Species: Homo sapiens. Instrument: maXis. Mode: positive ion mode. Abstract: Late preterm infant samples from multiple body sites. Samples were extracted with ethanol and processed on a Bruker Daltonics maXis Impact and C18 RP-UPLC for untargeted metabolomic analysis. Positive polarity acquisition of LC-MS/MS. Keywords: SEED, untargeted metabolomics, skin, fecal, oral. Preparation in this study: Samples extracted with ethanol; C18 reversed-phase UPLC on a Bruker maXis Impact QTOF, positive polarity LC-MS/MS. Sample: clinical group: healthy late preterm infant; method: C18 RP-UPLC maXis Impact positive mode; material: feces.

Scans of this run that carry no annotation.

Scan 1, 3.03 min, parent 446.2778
mz         intensity
---------------------
87.047     12
89.064     27
103.043    100
109.106    5
119.091    6
121.068    7
123.048    5
131.075    18
133.091    39
147.069    13
147.123    12
149.103    9
151.046    5
155.078    7
157.084    5
157.106    6
161.097    6
163.105    5
165.095    8
173.103    5
175.108    9
177.117    15
194.091    5
201.131    5
207.130    5
221.150    5
227.104    5
231.031    5
233.089    14
235.098    5
247.141    5
249.079    7
261.120    9
265.149    7
289.154    6
393.222    21

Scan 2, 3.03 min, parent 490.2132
mz         intensity
---------------------
107.090    4
125.098    3
131.091    4
133.106    7
135.123    3
143.092    6
145.106    16
147.123    8
151.092    3
157.107    23
158.111    4
159.124    23
160.126    3
161.137    5
171.124    6
173.139    5
175.153    3
183.125    9
185.139    5
187.154    3
189.136    4
197.138    10
199.156    22
211.157    5
213.173    6
227.187    4
251.191    4
253.205    100
254.209    24
269.202    3
271.217    56
272.219    12
285.178    3
351.178    14
390.224    6
488.198    4

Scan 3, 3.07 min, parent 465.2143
mz         intensity
---------------------
131.092    3
135.086    3
171.087    3
185.138    3
189.136    3
201.120    3
223.103    6
235.097    4
235.172    3
239.100    5
241.100    3
251.133    7
251.195    4
265.154    4
267.166    27
289.147    3
305.138    3
349.198    4
407.204    39
408.212    8
435.239    7
436.247    4
463.213    3
465.214    100

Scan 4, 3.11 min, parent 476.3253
mz         intensity
---------------------
87.048     5
89.063     80
90.067     4
131.076    3
133.091    100
134.094    10
177.119    37
178.123    3
221.146    5
459.297    18
460.302    5

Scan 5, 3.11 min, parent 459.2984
mz         intensity
---------------------
87.048     6
89.063     96
90.067     4
107.074    3
131.076    3
133.091    100
134.095    8
177.120    24

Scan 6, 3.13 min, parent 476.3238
mz         intensity
---------------------
87.048     10
89.063     91
90.066     3
103.042    14
107.074    3
131.075    4
133.091    100
134.093    4
159.071    4
175.102    4
177.118    32
203.062    5
216.131    16
221.147    5
260.123    10
265.147    3
371.239    3
459.296    11
474.249    4

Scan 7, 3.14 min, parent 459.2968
mz         intensity
---------------------
87.050     5
89.063     75
90.066     7
99.048     41
103.042    7
109.070    6
111.050    7
117.060    10
130.090    7
131.092    7
133.091    100
134.094    10
145.108    5
151.081    5
153.098    6
161.091    9
177.118    17
185.085    9
191.115    5
193.093    5
233.081    7
249.116    5
358.208    5

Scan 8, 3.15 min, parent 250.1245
mz         intensity
---------------------
91.059     20
115.058    28
116.065    30
117.072    16
128.066    67
129.075    92
131.090    38
133.069    16
141.074    57
142.083    40
143.089    15
144.062    57
145.068    35
146.077    20
156.061    15
157.071    50
158.076    23
159.086    100
161.065    19
161.101    24
169.074    19
170.079    45
171.052    16
171.086    38
172.056    15
173.067    35
175.082    25
187.080    54
189.060    42
189.097    15
201.062    20
203.078    47
204.086    54
205.091    17
216.086    22
231.111    17

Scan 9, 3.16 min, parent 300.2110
mz         intensity
---------------------
81.073     24
84.083     15
95.054     7
95.091     9
99.048     41
102.095    86
103.098    8
105.076    6
109.071    7
115.042    17
123.085    9
123.122    34
124.126    9
125.064    12
128.112    14
129.116    6
133.106    11
137.101    8
145.055    49
147.088    6
147.126    7
149.102    6
159.072    19
161.103    6
163.080    9
165.098    7
177.096    8
184.176    7
193.145    17
195.108    8
202.114    100
203.117    16
207.114    6
216.134    40
217.135    9
228.131    6

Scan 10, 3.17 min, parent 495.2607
mz         intensity
---------------------
93.075     2
95.053     2
121.105    2
126.026    2
133.085    2
137.064    2
147.124    2
151.045    18
152.050    5
153.024    2
153.062    3
154.069    2
155.074    2
167.077    3
169.055    3
177.134    2
181.057    4
185.086    5
187.117    2
253.143    2
255.096    3
257.129    2
265.119    6
267.168    8
268.168    2
269.201    2
281.146    5
283.163    4
295.096    2
321.129    2
437.252    15
438.256    3
479.264    2
493.284    7
495.260    100

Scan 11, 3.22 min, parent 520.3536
mz         intensity
---------------------
87.048     6
89.063     71
90.066     5
133.091    100
134.094    9
175.104    3
177.119    36
178.122    3
221.147    8
265.176    3
503.325    17
504.332    5

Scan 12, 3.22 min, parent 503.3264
mz         intensity
---------------------
87.048     8
89.064     100
90.067     4
107.075    4
131.077    4
133.091    81
134.094    8
175.103    4
177.119    26
178.120    4
221.146    3

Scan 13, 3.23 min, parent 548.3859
mz         intensity
---------------------
89.064     49
126.027    55
133.091    80
141.025    12
145.106    16
147.123    17
167.076    12
173.139    13
177.119    67
196.037    16
197.138    12
209.142    15
221.143    19
223.159    12
225.171    12
233.085    12
251.191    36
253.204    19
269.205    23
305.237    18
321.233    21
323.251    18
333.235    22
337.117    100
338.121    13
351.245    30
402.152    17
446.255    13
448.273    17
458.256    28
460.273    12
476.266    50
477.268    22
494.278    17
503.326    20
548.387    34

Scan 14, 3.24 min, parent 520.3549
mz         intensity
---------------------
87.047     8
89.063     74
90.066     3
103.044    13
131.077    4
133.091    100
134.095    8
175.104    5
177.119    28
178.122    4
221.149    7
265.116    4
281.149    4
337.120    6
459.298    4
503.328    17
504.335    5

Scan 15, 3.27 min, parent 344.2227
mz         intensity
---------------------
85.032     52
86.101     9
91.059     9
93.076     6
95.055     6
95.090     27
99.047     6
105.038    100
105.074    10
106.041    6
109.105    12
119.091    43
121.070    5
123.086    12
137.067    6
137.102    47
139.082    6
144.108    17
145.112    5
147.087    38
148.088    5
153.062    7
155.114    5
163.082    90
164.086    11
165.099    45
166.098    5
181.057    39
202.118    6
226.096    7
239.138    31
241.105    7
247.097    6
267.136    9
285.147    8
344.223    50

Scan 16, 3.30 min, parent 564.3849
mz         intensity
---------------------
87.049     5
89.064     57
90.068     4
131.076    5
133.092    100
134.096    6
175.104    5
177.120    45
178.125    4
221.148    9
265.176    5
337.121    4
547.359    23
548.361    7
564.386    5

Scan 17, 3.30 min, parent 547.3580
mz         intensity
---------------------
87.048     5
89.064     76
90.068     4
126.027    4
131.075    4
133.092    100
134.095    8
177.120    31
221.148    4
333.238    3
337.121    14
412.304    3
547.356    3

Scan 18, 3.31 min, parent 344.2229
mz         intensity
---------------------
85.033     30
95.053     4
95.090     22
105.038    40
106.041    4
109.106    8
119.091    8
137.102    18
140.053    16
144.108    11
147.087    17
153.060    6
155.077    6
163.083    33
164.085    6
165.098    20
166.104    4
171.074    4
181.058    100
182.061    10
239.138    26
240.141    6
267.135    4
285.147    5
344.222    26

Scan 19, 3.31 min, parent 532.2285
mz         intensity
---------------------
122.032    14
126.028    56
131.091    13
133.106    14
135.122    12
145.107    19
147.123    12
157.108    34
159.124    22
171.126    11
173.140    11
185.139    11
193.168    12
197.141    17
208.073    20
209.142    16
211.161    23
211.177    22
223.157    14
225.175    13
227.154    23
235.159    12
249.122    14
253.170    18
253.209    13
277.206    14
295.219    33
313.230    21
317.242    37
335.253    100
336.255    18
353.263    31
411.205    13
460.274    89
461.274    28
478.285    38

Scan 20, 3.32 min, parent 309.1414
mz         intensity
---------------------
87.031     4
91.059     18
100.044    14
128.059    100
129.061    6
130.054    4
136.082    13
146.070    7
164.061    6
174.066    61
175.070    5
177.110    11
263.134    9
309.140    6

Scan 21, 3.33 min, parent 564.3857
mz         intensity
---------------------
87.049     6
89.064     61
90.066     4
107.075    4
131.076    4
133.092    100
134.095    9
177.120    44
178.125    4
221.149    8
249.125    11
267.168    6
283.188    4
307.166    4
309.142    5
319.120    3
323.160    3
337.119    9
365.152    4
503.330    3
547.358    19
548.363    6
564.386    4

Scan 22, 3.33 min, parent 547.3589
mz         intensity
---------------------
89.064     81
126.028    52
133.092    100
134.097    14
137.103    12
157.108    15
158.091    13
159.124    13
177.121    42
185.141    15
197.141    13
199.158    25
208.075    25
209.143    29
223.158    17
227.154    42
233.091    13
237.174    14
267.170    27
295.222    14
307.165    18
309.140    18
315.227    27
319.255    33
333.237    91
334.242    20
337.121    52
337.268    45
351.251    36
412.305    56
413.307    17
458.258    65
459.260    12
476.270    45
477.271    13
494.278    23

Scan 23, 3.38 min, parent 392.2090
mz         intensity
---------------------
93.075     4
107.090    8
109.106    4
121.071    3
133.071    57
134.075    5
145.072    6
147.088    3
157.072    60
158.077    5
159.089    100
160.091    10
171.088    3
173.105    5
183.090    6
185.105    5
197.105    12
198.114    6
199.121    9
211.123    7
212.128    3
213.139    4
225.139    3
251.156    3
253.171    98
254.175    17
260.164    5
271.181    22
272.185    5

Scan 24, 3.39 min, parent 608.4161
mz         intensity
---------------------
87.048     6
89.065     55
131.077    6
133.092    100
134.096    7
175.104    4
177.121    43
178.124    4
221.149    10
265.177    4
267.170    19
309.141    6
309.207    4
365.156    4
591.388    22
592.392    7
608.418    9

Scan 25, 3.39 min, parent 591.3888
mz         intensity
---------------------
87.049     7
89.064     76
126.028    3
131.078    5
133.092    100
134.095    6
175.105    3
177.121    36
178.124    4
221.150    4
267.171    6
309.142    9
337.120    3

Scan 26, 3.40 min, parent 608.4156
mz         intensity
---------------------
87.048     5
89.064     57
131.077    5
133.092    100
134.095    7
175.105    5
177.121    37
178.125    3
221.149    9
265.177    4
267.170    47
268.174    6
309.143    5
365.156    7
591.388    19
592.392    4
608.416    7

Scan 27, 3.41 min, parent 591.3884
mz         intensity
---------------------
87.048     7
89.064     81
107.076    4
126.028    8
131.077    5
133.092    100
134.097    10
149.103    5
159.124    4
161.102    4
171.125    5
174.068    6
175.103    6
177.121    38
221.148    5
227.156    4
267.170    24
268.176    4
275.103    9
277.116    4
279.136    3
309.142    8
309.183    3
315.179    3
321.184    4
337.122    10
349.179    7
351.198    7
351.250    4
365.157    4
381.109    3
548.367    3
572.290    6

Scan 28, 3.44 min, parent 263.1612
mz         intensity
---------------------
69.075     6
79.059     14
81.074     16
83.053     4
83.090     40
91.057     5
97.071     3
97.106     100
98.110     5
101.101    4
105.076    5
107.091    39
109.069    3
109.107    4
117.071    4
119.092    3
123.085    5
125.102    94
126.103    4
133.108    5
135.085    18
143.113    7
151.118    6
153.097    13
171.110    23
189.121    34
190.127    3
227.137    40
245.150    9

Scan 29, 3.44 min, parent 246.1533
mz         intensity
---------------------
69.074     5
79.058     11
81.075     28
83.055     5
83.090     47
87.049     6
91.059     9
93.077     5
97.106     57
98.110     14
101.100    5
105.039    5
105.074    10
107.090    48
109.074    5
109.105    5
111.086    5
117.074    13
121.107    5
123.084    5
125.103    100
126.105    6
135.088    17
142.073    5
147.086    5
153.096    8
170.071    13
171.108    23
189.121    21
227.139    15
228.141    6

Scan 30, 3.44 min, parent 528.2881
mz         intensity
---------------------
126.028    50
135.086    9
145.107    13
157.109    12
159.125    15
160.050    12
183.125    8
189.122    8
208.074    13
209.143    9
211.157    12
217.075    12
225.141    7
227.140    18
245.151    21
267.169    100
268.173    11
277.207    12
285.144    26
295.219    14
305.206    7
331.222    31
335.253    22
349.232    26
349.275    11
350.235    9
353.264    15
367.243    9
412.341    17
456.240    8
460.275    12
478.283    23
510.312    26
511.318    9
525.314    14
526.320    9

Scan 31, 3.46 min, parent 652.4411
mz         intensity
---------------------
87.049     6
89.064     56
131.076    7
133.092    100
134.095    8
175.105    7
177.120    46
178.124    4
221.147    9
265.177    5
309.205    3
337.120    30
338.124    6
635.414    22
636.415    7
652.441    15

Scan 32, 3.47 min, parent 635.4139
mz         intensity
---------------------
87.048     10
89.064     78
90.067     4
117.096    4
131.075    6
133.092    100
134.096    9
175.103    6
177.120    35
178.123    5
221.147    7
291.135    4
321.146    7
337.123    3
365.154    4
635.417    3

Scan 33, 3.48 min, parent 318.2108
mz         intensity
---------------------
73.032     13
89.064     35
90.067     5
98.979     6
99.049     25
102.073    5
105.038    49
105.073    7
106.042    25
119.091    8
125.065    6
133.094    13
143.093    7
147.051    5
147.089    8
149.066    100
149.103    5
150.070    71
151.075    10
157.110    5
161.104    6
165.021    5
165.096    6
167.042    23
167.076    18
177.116    5
183.112    14
188.081    6
193.094    11
197.016    6
216.065    7
240.096    20
241.112    7
245.042    7
254.214    6
298.243    5

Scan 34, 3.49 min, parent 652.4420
mz         intensity
---------------------
87.049     5
89.064     53
103.044    5
131.077    6
133.092    90
134.096    6
175.105    4
177.120    35
178.123    3
221.148    6
265.176    4
307.166    10
309.202    3
337.120    100
338.123    17
339.127    4
635.415    15
636.419    4
652.443    11

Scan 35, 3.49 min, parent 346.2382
mz         intensity
---------------------
81.074     7
85.033     100
93.075     6
95.054     8
95.092     8
97.071     6
97.106     11
105.038    24
105.075    8
106.042    7
111.123    7
119.090    6
121.107    22
123.124    6
131.093    7
139.118    65
140.120    9
144.109    23
145.109    6
149.101    8
157.109    5
157.128    9
159.004    5
163.082    21
164.087    9
165.097    5
167.114    9
185.125    23
203.136    61
204.138    9
205.132    7
209.128    8
241.154    21
269.147    12
287.164    20
346.240    75

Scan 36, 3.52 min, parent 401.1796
mz         intensity
---------------------
105.039    5
159.088    4
163.083    5
167.078    8
211.104    100
212.106    10
217.097    11
229.103    9
231.096    4
245.080    4
247.113    10
248.115    4
249.105    5
263.094    4
315.102    8
330.125    3
337.175    6
355.188    4
383.182    11
384.182    3
399.205    4

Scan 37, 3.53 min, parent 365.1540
mz         intensity
---------------------
89.064     24
95.058     19
97.074     15
105.040    24
105.074    16
107.053    60
109.069    35
119.090    24
121.071    25
121.108    20
129.063    15
131.089    20
133.071    52
133.105    17
137.103    15
147.045    36
147.088    100
147.123    18
149.068    25
149.103    18
151.115    18
159.088    55
160.051    14
163.124    17
173.104    23
187.014    22
193.149    18
205.022    16
211.104    18
227.073    19
245.079    31
263.096    20
321.180    17
347.206    16
349.183    18
363.201    33

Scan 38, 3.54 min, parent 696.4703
mz         intensity
---------------------
87.049     7
89.064     50
131.075    6
133.092    100
134.095    5
175.104    7
177.120    45
221.148    8
265.175    5
309.204    3
679.444    23
680.446    6
696.471    16

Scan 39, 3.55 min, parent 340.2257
mz         intensity
---------------------
73.031     21
80.059     4
87.047     6
89.064     50
95.054     8
95.092     5
99.049     5
102.073    10
105.038    100
109.069    9
109.109    4
111.050    6
111.085    9
119.094    4
121.104    6
123.085    8
124.086    13
125.066    8
133.093    29
135.089    9
139.081    4
143.090    4
145.108    9
147.088    4
149.105    4
153.099    5
159.123    5
161.102    9
162.076    6
163.082    82
177.122    6
183.109    7
245.084    11
263.092    11
321.184    4
338.127    10

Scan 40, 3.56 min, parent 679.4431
mz         intensity
---------------------
87.048     7
89.064     51
107.074    5
117.095    6
126.063    6
131.077    9
133.092    96
149.103    5
175.108    5
177.118    30
181.057    4
204.096    9
221.149    12
255.124    5
283.126    4
301.131    13
302.134    6
307.159    5
309.202    9
337.124    43
338.126    11
363.158    4
363.199    6
365.074    5
365.154    100
365.211    6
366.156    14
367.184    11
460.272    5
478.289    4
570.271    6
677.282    4
